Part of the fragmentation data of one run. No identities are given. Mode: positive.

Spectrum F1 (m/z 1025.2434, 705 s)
++++ 50-100%	307.2635,1025.2378
+++ 15-50%	263.2367,308.2653,1023.7253
++ 4-15%	133.0876,165.0897,177.1115,191.1395,195.1254,245.2276,289.2569,309.2774,310.2852,789.4479,1022.7266,1023.2188,1023.3731

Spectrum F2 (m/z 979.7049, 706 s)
++++ 50-100%	307.2638,979.7031
+++ 15-50%	165.0898,308.2674
++ 4-15%	89.0603,109.1016,133.0850,191.1400,245.2270,263.2365,309.2742,547.4546,975.6793,975.8253,976.0151,976.3399,976.6789,977.3543

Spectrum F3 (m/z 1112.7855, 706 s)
++++ 50-100%	307.2635,1112.7885
+++ 15-50%	308.2679,309.2784
++ 4-15%	133.0874,165.0903,177.1134,191.1413,245.2276,263.2361,310.2810,351.2917,1108.7499,1109.4247,1109.7933,1110.7766
+ 0-4%	89.0602,1109.3225

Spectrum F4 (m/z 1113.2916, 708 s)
++++ 50-100%	307.2635,1111.7864,1113.2926
+++ 15-50%	308.2661,309.2770
++ 4-15%	133.0853,165.0910,177.1116,191.1378,245.2241,263.2355,264.2402,1109.7915,1110.2979,1110.7866,1111.2729
+ 0-4%	95.0876,283.2609

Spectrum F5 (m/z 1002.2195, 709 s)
++++ 50-100%	307.2625,1002.2193
+++ 15-50%	308.2668
++ 4-15%	245.2276,263.2359,264.2391,309.2758,1000.6986
+ 0-4%	133.0851,149.1305,151.1478,165.0937,177.1152,305.2482,310.2776,721.4800,999.7311,999.9952

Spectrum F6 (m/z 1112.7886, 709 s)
++++ 50-100%	307.2632,1112.7893
+++ 15-50%	308.2654,309.2783
++ 4-15%	133.0871,165.0899,191.1371,245.2256,263.2375,1109.2922,1109.7964,1110.7987,1111.2720
+ 0-4%	283.1755,289.2533,310.2843,1109.0836,1110.3112

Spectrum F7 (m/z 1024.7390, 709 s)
++++ 50-100%	307.2635,1024.7396
+++ 15-50%	308.2672,1023.2227
++ 4-15%	123.1159,133.0863,165.0916,239.1496,245.2266,263.2377,309.2766,789.4489,1020.7122,1021.7131,1022.7219
+ 0-4%	81.0714,221.2284,1021.0248

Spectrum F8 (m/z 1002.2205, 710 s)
++++ 50-100%	307.2633,1002.2222
+++ 15-50%	308.2673
++ 4-15%	133.0858,245.2260,263.2371,283.2612,309.2744,1000.6904
+ 0-4%	89.0607,109.1009,163.1491,165.0906,195.1233,239.1477,264.2360,999.6859,1000.2331

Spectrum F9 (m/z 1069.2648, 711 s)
++++ 50-100%	307.2632,1067.7572,1069.2638
+++ 15-50%	308.2669
++ 4-15%	133.0828,165.0915,245.2268,263.2363,283.2643,309.2746,1066.7462,1067.2533
+ 0-4%	89.0607,177.1140,221.1372,239.1540,1065.0649,1065.7607

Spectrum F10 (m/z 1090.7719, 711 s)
++++ 50-100%	307.2634
+++ 15-50%	308.2673,1090.7747
++ 4-15%	89.0609,133.0856,165.0910,177.1117,245.2269,263.2321,309.2766,1088.7402,1089.2650
+ 0-4%	81.0720,107.0877,283.2635,309.2381,351.2873,1087.7981

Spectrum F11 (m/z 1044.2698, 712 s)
++++ 50-100%	307.2627
+++ 15-50%	308.2685,309.2794
++ 4-15%	89.0609,133.0862,165.0948,177.1146,191.1401,245.2260,263.2388,1040.7327
+ 0-4%	195.1221,264.2442,963.6235,1007.6489,1040.2378,1041.7332,1044.2820

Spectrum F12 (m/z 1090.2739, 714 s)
++++ 50-100%	307.2634,1090.2712
+++ 15-50%	308.2663,309.2756
++ 4-15%	89.0584,133.0868,165.0901,177.1134,245.2261,263.2350,1088.7675
+ 0-4%	109.1014,191.1386,239.1413,283.1797,333.2751,1087.2833,1087.7925

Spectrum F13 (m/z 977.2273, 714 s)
++++ 50-100%	307.2637
+++ 15-50%	165.0911,308.2663,546.4509
++ 4-15%	133.0862,191.1401,245.2280,263.2369,264.2404,309.2726,547.4523,974.8226,975.6788
+ 0-4%	123.1186,151.1471,177.1140,319.2173,548.4561

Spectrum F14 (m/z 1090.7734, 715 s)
++++ 50-100%	307.2626,1090.7761
+++ 15-50%	263.2358,308.2669
++ 4-15%	133.0854,165.0922,177.1131,239.1450,245.2262,264.2395,309.2732,351.2899,1087.7992,1088.2943,1088.7611,1089.2582
+ 0-4%	289.2525,1087.7249

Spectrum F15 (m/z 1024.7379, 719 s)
++++ 50-100%	307.2629,1024.7351
+++ 15-50%	308.2688,1023.2245
++ 4-15%	133.0872,165.0913,177.1115,195.1237,239.1528,245.2274,263.2379,309.2758,1020.7026,1021.0518,1022.7289
+ 0-4%	548.3424,1021.3752,1021.7013

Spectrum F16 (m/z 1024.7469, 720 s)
++++ 50-100%	307.2633,1024.7357
+++ 15-50%	308.2689,1022.7203,1023.2318
++ 4-15%	89.0595,133.0878,165.0904,177.1109,263.2372,283.1701,309.2755,743.4882,1020.7092
+ 0-4%	109.1022,264.2426,613.3428,1021.7180

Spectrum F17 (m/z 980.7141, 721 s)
++++ 50-100%	307.2646,980.7083
+++ 15-50%	308.2664
++ 4-15%	95.0867,109.1030,165.0905,175.1503,245.2272,263.2359,309.2721,699.4642,978.1796,978.6979,979.2032
+ 0-4%	149.1341,191.1392,547.4631,977.7405

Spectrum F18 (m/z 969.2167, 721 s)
++++ 50-100%	165.0906,191.1392,307.2639
+++ 15-50%	308.2675
++ 4-15%	133.0849,166.0935,192.1406,245.2266,263.2370,309.2780,429.3672,546.4514,619.5009,620.5035,966.3149,966.6935,967.2040,967.7019

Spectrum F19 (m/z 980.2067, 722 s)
++++ 50-100%	307.2631,980.2075
+++ 15-50%	308.2683
++ 4-15%	165.0915,245.2242,263.2364,309.2751,310.2773,976.6877,978.6879
+ 0-4%	107.0873,109.1012,133.0865,191.1378,264.2384,351.2844,525.2895,839.5920

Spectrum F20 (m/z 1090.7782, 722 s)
++++ 50-100%	307.2631,1090.7750
+++ 15-50%	308.2671
++ 4-15%	133.0887,165.0901,177.1125,191.1418,263.2361,309.2758,1087.7811,1088.3113,1088.7601,1089.2654
+ 0-4%	89.0613,135.1155,165.1635,239.1496,328.2108

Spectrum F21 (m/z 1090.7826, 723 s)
++++ 50-100%	307.2630,1090.7765
+++ 15-50%	308.2649,309.2798
++ 4-15%	123.1175,133.0867,165.0874,177.1113,263.2355,1087.3033,1087.7272,1087.7758,1088.3053,1088.7743,1089.2638
+ 0-4%	109.1033,135.1195,245.2236

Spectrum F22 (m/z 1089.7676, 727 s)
++++ 50-100%	307.2632,1089.7681
+++ 15-50%	308.2656,309.2767
++ 4-15%	89.0597,133.0857,165.0922,177.1155,195.1258,245.2285,263.2379
+ 0-4%	239.1485,264.2392,289.2513,789.4468,1086.2794,1087.2911,1087.7833

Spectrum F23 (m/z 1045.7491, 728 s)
++++ 50-100%	307.2634,1045.7441
+++ 15-50%	308.2673,309.2771
++ 4-15%	133.0877,165.0918,177.1116,195.1217,263.2385,1043.2705,1043.7390
+ 0-4%	134.0863,151.0994,191.1429,239.1483,245.2258,283.2655,351.2964

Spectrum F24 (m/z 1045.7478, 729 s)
++++ 50-100%	307.2634,1045.7443
+++ 15-50%	308.2691
++ 4-15%	89.0611,133.0843,165.0894,177.1135,191.1407,245.2259,263.2368,283.2657,309.2809,1043.7693
+ 0-4%	131.0672,195.1225,283.1741,310.2802,1043.2333

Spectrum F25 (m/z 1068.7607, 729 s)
++++ 50-100%	307.2616,1068.7653
+++ 15-50%	308.2657,1066.7505
++ 4-15%	109.1010,133.0867,165.0906,175.0977,239.1483,245.2247,263.2366,283.1734,283.2632,289.2560,309.2775,351.2864,1064.7269,1067.2405

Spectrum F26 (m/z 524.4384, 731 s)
++++ 50-100%	165.0915,191.1392
++ 4-15%	166.0940,192.1425
+ 0-4%	88.0775,137.0961,148.0963,205.1220,522.5974

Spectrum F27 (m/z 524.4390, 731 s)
++++ 50-100%	165.0913,191.1392
++ 4-15%	88.0767,166.0935,192.1409
+ 0-4%	137.0966,148.0970,205.1239,522.5983

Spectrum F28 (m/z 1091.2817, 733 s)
++++ 50-100%	307.2635,1089.7686,1091.2819
+++ 15-50%	308.2658,1089.2584
++ 4-15%	89.0611,109.1061,133.0849,165.0925,245.2278,263.2396,309.2782,1087.7761,1088.2914,1088.7689
+ 0-4%	177.1071,351.2940,1089.6366

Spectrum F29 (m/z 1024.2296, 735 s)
++++ 50-100%	307.2646,1024.2332
+++ 15-50%	165.0908,308.2661,1022.7241
++ 4-15%	133.0858,177.1141,239.1502,245.2283,263.2352,309.2762,310.2790,325.2755,1020.3638,1021.0474
+ 0-4%	109.0971,351.2885,1020.7025

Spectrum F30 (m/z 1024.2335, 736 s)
++++ 50-100%	307.2641,1024.2367
+++ 15-50%	165.0916,308.2650,309.2771
++ 4-15%	133.0866,245.2278,263.2370,289.2535,1020.3611,1020.7038,1022.7264
+ 0-4%	195.1222,239.1512,283.1749,306.2085,310.2802,1020.0262

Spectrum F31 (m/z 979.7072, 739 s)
++++ 50-100%	307.2630,979.7061
+++ 15-50%	308.2662
++ 4-15%	95.0857,133.0875,165.0917,245.2279,263.2374,309.2773,547.4613,679.4733,976.0129,976.3468,976.6730
+ 0-4%	123.1159,137.1307,166.0930,546.4485

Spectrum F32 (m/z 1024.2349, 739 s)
++++ 50-100%	307.2641,1024.2319
+++ 15-50%	263.2381,308.2713,309.2792,1022.7253
++ 4-15%	133.0871,165.0903,177.1127,195.1248,239.1512,245.2228,1020.0341,1020.3635,1020.7148,1021.0763,1021.2295,1021.7452

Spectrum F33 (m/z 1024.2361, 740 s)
++++ 50-100%	307.2636,1024.2352
+++ 15-50%	308.2642,309.2729,1020.7067
++ 4-15%	133.0877,165.0913,191.1340,195.1239,239.1460,245.2257,263.2378,883.6116,1020.3759,1021.0370,1021.2502,1021.7430,1022.7261

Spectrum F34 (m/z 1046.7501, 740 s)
++++ 50-100%	307.2616,1046.7501
+++ 15-50%	308.2667,1045.2388
++ 4-15%	133.0870,165.0910,177.1141,191.1402,245.2250,247.2412,263.2393,283.2608,307.2150,309.2748,351.2906,483.3703,1044.2422,1044.7383

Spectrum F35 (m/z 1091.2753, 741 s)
++++ 50-100%	307.2620,1089.7665,1091.2766
+++ 15-50%	308.2656,309.2777,1089.2778
++ 4-15%	133.0845,239.1529,245.2248,263.2374,283.2661,289.2508,310.2814,1087.7943,1088.2584,1088.3130,1088.7457
+ 0-4%	191.1419

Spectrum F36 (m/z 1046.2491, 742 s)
++++ 50-100%	307.2635,1046.2458
+++ 15-50%	263.2375,308.2680
++ 4-15%	89.0613,133.0894,165.0894,166.0882,191.1406,245.2259,283.1756,283.2653,309.2793,1043.7078,1044.2379,1044.7339

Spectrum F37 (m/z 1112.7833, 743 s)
++++ 50-100%	307.2656,1112.7925
++ 4-15%	133.0849,177.1091,191.1394,239.1488,245.2252,263.2351,308.2668,309.2790,335.2964,833.4833,1109.0962,1110.7869,1111.2648
+ 0-4%	165.0883,1095.7019,1108.7969

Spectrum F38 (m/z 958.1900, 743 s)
++++ 50-100%	307.2646,958.1913
+++ 15-50%	165.0901,191.1406,308.2672
++ 4-15%	89.0604,133.0874,166.0958,175.1509,192.1420,245.2277,263.2383,309.2749,743.4876,818.0714,955.6622,956.6757

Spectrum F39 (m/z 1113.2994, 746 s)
++++ 50-100%	307.2639,1111.7843,1113.2866
+++ 15-50%	308.2647,1111.2809
++ 4-15%	89.0598,133.0839,165.0925,177.1120,191.1390,195.1222,245.2276,263.2377,309.2776,335.2935,1109.7927,1110.5234,1110.7838

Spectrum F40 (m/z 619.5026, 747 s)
++++ 50-100%	191.1406,540.0069
+++ 15-50%	477.9880,558.0259
++ 4-15%	331.9568

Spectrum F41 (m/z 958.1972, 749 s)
++++ 50-100%	307.2627,958.1934
+++ 15-50%	165.0913,191.1407
++ 4-15%	133.0866,175.1455,177.1106,192.1426,263.2350,308.2664,309.2766,677.4596,677.9444,742.4855,956.6766
+ 0-4%	245.2256,817.5739,955.6547

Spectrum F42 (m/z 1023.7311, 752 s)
++++ 50-100%	307.2632,1023.7301
+++ 15-50%	308.2686,309.2764
++ 4-15%	89.0585,133.0833,149.1342,165.0910,177.0992,245.2265,263.2387,264.2442,307.2178,1007.6518,1020.0334,1020.3798,1020.7033,1021.0340

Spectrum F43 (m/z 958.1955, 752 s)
++++ 50-100%	307.2633,958.1939
+++ 15-50%	165.0909,191.1409
++ 4-15%	137.1335,166.0963,245.2274,263.2344,308.2597,309.2797,818.0740,956.6735
+ 0-4%	123.1185

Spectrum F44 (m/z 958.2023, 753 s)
++++ 50-100%	307.2619,958.1932
+++ 15-50%	165.0916,191.1398
++ 4-15%	133.0840,263.2369,289.2534,308.2682,678.4740,956.6685
+ 0-4%	89.0613,742.4949,956.2101

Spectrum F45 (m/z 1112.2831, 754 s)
++++ 50-100%	307.2638,1112.2839
+++ 15-50%	308.2659,309.2779,1110.7596
++ 4-15%	133.0858,165.0910,239.1465,245.2260,263.2328,264.2431,335.2975,833.4648,1108.3068,1108.4315,1108.7721,1109.8022,1110.3124

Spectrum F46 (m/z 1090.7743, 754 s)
++++ 50-100%	307.2650,1090.7781
+++ 15-50%	308.2680,309.2788
++ 4-15%	133.0882,177.1184,263.2361,335.2942,1087.7700,1088.2911,1088.7595,1089.2557
+ 0-4%	245.2268,363.2466

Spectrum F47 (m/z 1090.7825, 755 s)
++++ 50-100%	307.2632,1090.7792
+++ 15-50%	309.2795
++ 4-15%	165.0909,177.1130,195.1257,245.2296,263.2361,308.2655,310.2804,335.3018,1087.3022,1088.7782,1089.2688
+ 0-4%	175.1468,246.2306

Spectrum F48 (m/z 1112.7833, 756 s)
++++ 50-100%	307.2635,1112.7891
+++ 15-50%	308.2658
++ 4-15%	133.0860,191.1352,245.2230,263.2346,309.2818,311.2940,1108.7594,1109.0868,1110.3092,1110.7700
+ 0-4%	81.0730,335.3006,672.4319,789.4505,833.4688

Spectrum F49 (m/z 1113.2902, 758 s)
++++ 50-100%	307.2633,1111.7825,1113.2889
++ 4-15%	133.0855,195.1217,263.2364,308.2686,309.2719,335.2904,1110.7773,1111.2728
+ 0-4%	165.0891,245.2233,877.4827

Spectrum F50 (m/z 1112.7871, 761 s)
++++ 50-100%	307.2635,1112.7910
++ 4-15%	133.0869,195.1204,239.1489,245.2265,263.2379,308.2659,309.2740,1109.3030,1110.7693,1111.2760
+ 0-4%	109.1028,191.1393,833.4623,1009.5891,1109.0931,1110.3116

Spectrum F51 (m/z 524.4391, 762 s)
++++ 50-100%	165.0913,191.1399
++ 4-15%	166.0947,192.1420
+ 0-4%	88.0764,137.0950,148.0962,205.1233,522.5975

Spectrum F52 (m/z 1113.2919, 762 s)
++++ 50-100%	1111.7864,1113.2910
+++ 15-50%	307.2621,308.2653
++ 4-15%	133.0880,191.1427,263.2334,309.2751,333.2797,1110.7738,1111.2799
+ 0-4%	165.0884,245.2263,283.1735

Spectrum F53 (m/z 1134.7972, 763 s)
++++ 50-100%	307.2632,1134.8038
+++ 15-50%	308.2649
++ 4-15%	144.0774,165.0913,177.1135,191.1370,263.2429,333.2851,351.2950,1132.3447,1132.7705
+ 0-4%	123.1149,133.1024,309.2784

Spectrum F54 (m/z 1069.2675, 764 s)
++++ 50-100%	307.2644,1067.7566,1069.2655
+++ 15-50%	309.2777,1067.2421
++ 4-15%	89.0599,133.0853,144.0742,165.0901,191.1392,195.1190,263.2408,308.2682,310.2802,327.2058,335.3123,1007.6415,1066.7523

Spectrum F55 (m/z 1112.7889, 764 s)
++++ 50-100%	307.2630,1112.7859
+++ 15-50%	308.2689
++ 4-15%	133.0862,165.0923,166.0900,177.1117,239.1483,245.2220,263.2385,309.2798,335.2945,833.4756,1110.7710,1111.2759
+ 0-4%	144.0780,191.1411,1108.7606

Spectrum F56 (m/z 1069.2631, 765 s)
++++ 50-100%	307.2639,1067.7599,1069.2693
+++ 15-50%	308.2658,309.2801
++ 4-15%	165.0925,177.1126,245.2281,263.2347,310.2873,919.6359,1066.7563,1067.2524
+ 0-4%	133.0872,1065.7505

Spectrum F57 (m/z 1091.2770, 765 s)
++++ 50-100%	307.2632,1089.7650,1091.2773
+++ 15-50%	308.2683
++ 4-15%	133.0872,144.0771,177.1128,195.1247,245.2259,263.2372,307.2167,309.2775,335.2886,1088.3121,1088.7618,1089.2534
+ 0-4%	601.4794,966.5623

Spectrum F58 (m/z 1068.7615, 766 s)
++++ 50-100%	307.2637,1068.7664
+++ 15-50%	308.2665,309.2816
++ 4-15%	133.0853,165.0896,191.1419,245.2262,263.2370,283.2667,310.2831,922.5353,1064.7366,1066.2930,1066.7494,1067.2513

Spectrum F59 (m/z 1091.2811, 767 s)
++++ 50-100%	307.2636,1089.7733,1091.2817
++ 4-15%	133.0853,165.0899,177.1140,245.2244,263.2350,308.2689,309.2773,335.2950,965.5546,1088.7716,1089.0872,1089.2664
+ 0-4%	949.6562,1088.3013

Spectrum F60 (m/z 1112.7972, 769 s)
++++ 50-100%	307.2650,1112.7900
+++ 15-50%	308.2668,1111.2841
++ 4-15%	133.0869,165.0910,166.0908,177.1116,191.1424,263.2353,309.2772,335.2916,1109.8118,1110.7892
+ 0-4%	833.4649,1108.7551

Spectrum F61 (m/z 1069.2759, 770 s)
++++ 50-100%	307.2632,1069.2712
+++ 15-50%	308.2690,309.2807,1067.7538
++ 4-15%	133.0837,165.0952,191.1389,263.2392,283.2649,310.2903,335.2954,1065.3943,1066.7495,1067.2468

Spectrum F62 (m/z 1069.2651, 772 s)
++++ 50-100%	1069.2656
+++ 15-50%	307.2635,309.2807,1067.7552
++ 4-15%	165.0922,191.1371,245.2260,308.2672,335.2979,1065.7527,1066.7549,1067.2469
+ 0-4%	133.0951,175.1488,177.1117,203.1788,263.2367,351.2891

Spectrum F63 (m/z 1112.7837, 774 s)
++++ 50-100%	307.2631,1112.7875
++ 4-15%	165.0925,191.1409,263.2373,308.2656,309.2797,1010.5785,1108.7623,1110.7759,1111.2709
+ 0-4%	245.2247,264.2377,877.4959,1009.5927,1109.7932

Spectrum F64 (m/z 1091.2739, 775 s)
++++ 50-100%	307.2647,1089.7734,1091.2795
+++ 15-50%	1089.2732
++ 4-15%	89.0610,144.0749,245.2262,263.2390,308.2680,309.2771,335.2961,1088.7603
+ 0-4%	133.0854,165.1290,191.1387,283.2633,965.5569,1087.7888

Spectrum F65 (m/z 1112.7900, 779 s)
++++ 50-100%	307.2628,1112.7881
+++ 15-50%	308.2663
++ 4-15%	133.0879,165.0883,166.0919,191.1369,245.2238,263.2351,309.2784,658.9263,1009.5743,1108.4351,1108.7634,1110.7800,1111.2753
+ 0-4%	239.1492,1109.6987

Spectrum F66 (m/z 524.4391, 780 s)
++++ 50-100%	165.0912,191.1395
++ 4-15%	88.0772,166.0948,192.1424,205.1230
+ 0-4%	137.0956,148.0973,522.5997

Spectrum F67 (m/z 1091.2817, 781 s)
++++ 50-100%	307.2630,1089.7725,1091.2814
+++ 15-50%	308.2663
++ 4-15%	133.0874,165.0919,177.1124,263.2368,309.2812,1088.7605,1089.2649
+ 0-4%	191.1360,195.1260,239.1470,245.2257,283.1734,335.2979,1088.2853

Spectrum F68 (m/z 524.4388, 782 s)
++++ 50-100%	165.0914,191.1393
++ 4-15%	88.0767,148.0971,166.0947,192.1424,205.1237
+ 0-4%	137.0957,522.6021

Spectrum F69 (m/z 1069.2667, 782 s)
++++ 50-100%	307.2626,1069.2660
+++ 15-50%	308.2678,309.2792,1067.7581
++ 4-15%	133.0854,165.0912,191.1406,245.2263,263.2379,310.2824,335.2943,1066.7423,1067.2618
+ 0-4%	89.0618,166.0875,283.2637,921.5269

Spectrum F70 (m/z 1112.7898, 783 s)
++++ 50-100%	307.2632,1112.7874
+++ 15-50%	308.2666
++ 4-15%	133.0883,165.0916,191.1380,245.2262,263.2378,309.2769,1108.7709,1109.0847,1110.7950,1111.2860
+ 0-4%	177.1141,239.1475,1007.6475,1010.5845,1108.4249

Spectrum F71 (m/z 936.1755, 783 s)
++++ 50-100%	307.2631,936.1798
++ 4-15%	133.0883,165.0905,191.1404,245.2254,263.2373,308.2652,309.2780,655.4380,932.9798
+ 0-4%	109.1006,137.1304,177.1107,795.5525,796.0630,932.3177,934.6706

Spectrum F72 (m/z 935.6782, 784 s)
++++ 50-100%	307.2634,935.6771
+++ 15-50%	308.2673
++ 4-15%	133.0867,165.0911,191.1392,245.2272,263.2373,309.2776,655.4397,655.9375,795.5585,931.9758,932.3151
+ 0-4%	796.0632,931.6486,932.6429,932.9868

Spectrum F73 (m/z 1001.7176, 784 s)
++++ 50-100%	307.2627,1001.7178
+++ 15-50%	308.2664,309.2776
++ 4-15%	133.0864,165.0919,177.1130,195.1217,245.2257,263.2379
+ 0-4%	89.0611,123.1157,191.1379,239.1481,264.2397,283.1759,310.2823,999.7368

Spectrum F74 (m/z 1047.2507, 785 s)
++++ 50-100%	307.2634,1047.2512
+++ 15-50%	263.2357,308.2665,1045.7463
++ 4-15%	133.0855,165.0895,177.1122,191.1384,245.2269,309.2767,335.2955,1044.7357,1045.2341
+ 0-4%	89.0602,619.5022,1043.6975,1044.3604

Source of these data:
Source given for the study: food metagenome
Acquired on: maXis
Food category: food_source_plant
Method: C18 reverse phase UHPLC, ESI positive, Bruker maXis impact HD
Extract: ethanol-water (9:1)
Material: Noodle_soup_with_vegetables_Asian_style
Setting: liquid
Project: GFOP - Food - Beverage - Data set 1
Tags: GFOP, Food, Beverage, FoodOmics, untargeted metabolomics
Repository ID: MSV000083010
